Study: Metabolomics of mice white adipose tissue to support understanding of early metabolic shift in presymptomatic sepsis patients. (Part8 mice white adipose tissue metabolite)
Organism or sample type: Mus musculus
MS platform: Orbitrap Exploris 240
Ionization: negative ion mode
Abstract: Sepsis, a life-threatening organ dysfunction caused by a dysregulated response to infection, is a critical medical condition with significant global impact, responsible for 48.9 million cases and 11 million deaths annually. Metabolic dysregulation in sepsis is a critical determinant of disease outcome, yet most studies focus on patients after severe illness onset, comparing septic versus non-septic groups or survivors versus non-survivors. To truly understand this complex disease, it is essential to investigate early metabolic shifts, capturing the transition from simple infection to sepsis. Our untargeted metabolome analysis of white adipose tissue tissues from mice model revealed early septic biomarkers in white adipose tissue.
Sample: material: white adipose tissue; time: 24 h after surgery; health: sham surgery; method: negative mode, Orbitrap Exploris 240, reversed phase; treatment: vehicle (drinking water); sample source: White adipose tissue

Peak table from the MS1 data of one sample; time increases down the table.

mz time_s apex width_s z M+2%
158.908 297 4.8e4 13 - -
199.805 297 4.2e4 12 - -
234.924 297 4.2e4 11 - -
521.774 297 3.8e4 13 - -
223.840 297 3.6e4 15 - -
219.845 298 2.4e5 14 - -
211.918 298 2.0e5 13 - -
161.850 298 1.5e5 13 - -
163.847 298 1.5e5 13 - -
219.863 298 1.4e5 13 - -
195.811 298 7.5e4 13 - -
230.843 298 4.2e4 13 - -
289.934 298 4.2e4 6 - -
157.899 298 4.1e4 11 - -
167.928 298 1.1e5 13 - -
223.902 298 9.3e4 13 - -
242.887 298 5.0e4 13 - -
171.879 298 4.0e4 13 - -
494.790 299 7.9e4 31 1 -
383.114 300 1.6e5 3 - -
237.088 300 1.4e5 3 - -
476.093 300 1.1e5 3 - -
327.986 300 8.2e4 3 - -
240.855 300 5.9e4 13 - -
498.785 300 4.9e4 13 - -
484.790 300 4.2e4 14 - -
170.871 301 2.6e5 14 - -
346.047 301 2.1e5 3 - -
336.018 301 1.9e5 3 - -
128.878 301 1.9e5 14 - -
172.868 301 1.7e5 14 - -
326.830 301 1.6e5 13 1 48
334.081 301 1.5e5 3 - -
325.989 301 1.2e5 3 - -
189.858 301 1.0e5 14 - -
182.897 301 1.0e5 15 - -
153.900 301 9.9e4 13 - -
248.887 301 9.4e4 13 - -
238.858 301 9.4e4 8 - -
138.907 301 9.3e4 13 - -
149.887 301 7.9e4 5 - -
258.916 301 7.1e4 13 - -
482.790 301 7.1e4 13 - -
237.934 301 6.6e4 13 - -
92.920 301 6.4e4 5 - -
227.905 301 6.2e4 15 - -
275.880 301 6.0e4 32 - -
207.919 301 5.6e4 13 - -
247.962 301 5.4e4 21 - -
298.835 301 3.7e4 7 - -
199.887 301 3.6e4 7 - -
286.188 301 1.2e5 3 - -
429.126 302 9.4e4 3 - -
429.912 303 1.2e5 3 - -
320.173 303 9.6e4 3 - -
157.931 303 5.9e4 5 - -
143.952 303 5.6e4 7 - -
511.920 303 5.4e4 3 - -
205.035 303 5.1e4 3 - -
341.835 303 4.6e4 20 - -
431.909 303 3.8e4 3 - -
480.991 303 3.6e4 4 - -
588.066 303 2.0e5 3 - -
335.061 303 1.6e5 3 1 -
557.137 303 1.4e5 3 - -
135.032 303 1.4e5 3 - -
427.915 303 1.3e5 3 - -
383.042 303 1.2e5 3 - -
512.929 303 1.0e5 3 - -
327.103 303 1.0e5 2 - -
339.838 303 9.3e4 35 - -
366.998 303 9.2e4 3 - -
326.057 303 7.6e4 3 - -
431.064 303 7.1e4 3 - -
203.082 303 7.0e4 3 - -
408.002 303 6.7e4 3 - -
735.005 303 6.6e4 3 - -
466.923 303 5.5e4 3 - -
397.031 303 4.9e4 3 - -
309.112 303 4.9e4 3 - -
524.929 303 3.9e4 3 - -
461.978 303 3.7e4 3 - -
110.976 303 3.7e4 5 - -
414.945 304 6.1e4 4 - -
628.153 304 5.3e4 3 - -
389.943 304 4.4e4 3 - -
434.986 304 4.3e4 3 - -
272.162 305 7.4e4 2 - -
267.098 306 1.0e5 3 - -
415.231 306 5.9e4 4 - -
282.084 307 2.0e5 3 - -
161.850 307 1.0e5 6 - -
357.251 307 9.6e4 3 - -
223.902 307 8.0e4 16 - -
201.889 307 7.2e4 6 - -
153.913 307 6.9e4 16 - -
197.808 307 6.6e4 8 - -
227.905 307 6.3e4 5 - -
293.885 307 6.0e4 6 - -
195.811 307 5.7e4 8 - -
